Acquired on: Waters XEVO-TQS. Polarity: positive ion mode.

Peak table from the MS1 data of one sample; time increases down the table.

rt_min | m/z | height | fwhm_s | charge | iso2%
1.82 | 121.686 | 2.3e6 | 11 | - | -
1.82 | 256.929 | 2.1e6 | 51 | - | -
1.82 | 177.754 | 2.1e6 | 33 | - | -
1.82 | 120.854 | 2.0e6 | 10 | - | -
1.82 | 99.284 | 1.9e6 | 14 | - | -
1.82 | 174.042 | 1.9e6 | 15 | - | -
1.82 | 117.653 | 1.8e6 | 4 | - | -
1.82 | 120.278 | 1.6e6 | 12 | - | -
1.82 | 139.991 | 1.6e6 | 13 | - | -
1.82 | 162.265 | 1.5e6 | 5 | - | -
1.82 | 191.451 | 1.4e6 | 17 | - | -
1.82 | 147.160 | 1.2e6 | 9 | - | -
1.84 | 202.396 | 2.9e6 | 11 | - | -
1.84 | 118.742 | 2.8e6 | 30 | - | -
1.84 | 194.908 | 2.3e6 | 6 | - | -
1.84 | 111.189 | 2.2e6 | 16 | - | -
1.84 | 257.057 | 2.0e6 | 11 | - | -
1.84 | 121.622 | 1.9e6 | 51 | - | -
1.84 | 427.886 | 1.8e6 | 6 | - | -
1.85 | 150.232 | 3.7e6 | 17 | - | -
1.85 | 137.687 | 3.2e6 | 13 | - | -
1.85 | 159.449 | 2.5e6 | 57 | - | -
1.85 | 160.025 | 2.5e6 | 49 | - | -
1.85 | 217.181 | 1.9e6 | 27 | - | -
1.85 | 173.658 | 1.9e6 | 6 | - | -
1.85 | 183.771 | 1.9e6 | 15 | - | -
1.85 | 177.946 | 1.8e6 | 17 | - | -
1.85 | 121.174 | 1.8e6 | 8 | - | -
1.85 | 138.519 | 1.7e6 | 19 | - | -
1.85 | 195.100 | 1.6e6 | 12 | - | -
1.87 | 256.737 | 3.4e6 | 22 | - | -
1.87 | 191.387 | 2.3e6 | 13 | - | -
1.87 | 139.223 | 1.6e6 | 9 | - | -
1.87 | 142.743 | 1.6e6 | 15 | - | -
1.89 | 159.833 | 2.5e6 | 43 | - | -
1.89 | 74.386 | 2.3e6 | 32 | - | -
1.89 | 138.967 | 2.1e6 | 22 | - | -
1.89 | 183.899 | 2.0e6 | 12 | - | -
1.89 | 118.549 | 2.0e6 | 6 | - | -
1.89 | 137.431 | 1.8e6 | 31 | - | -
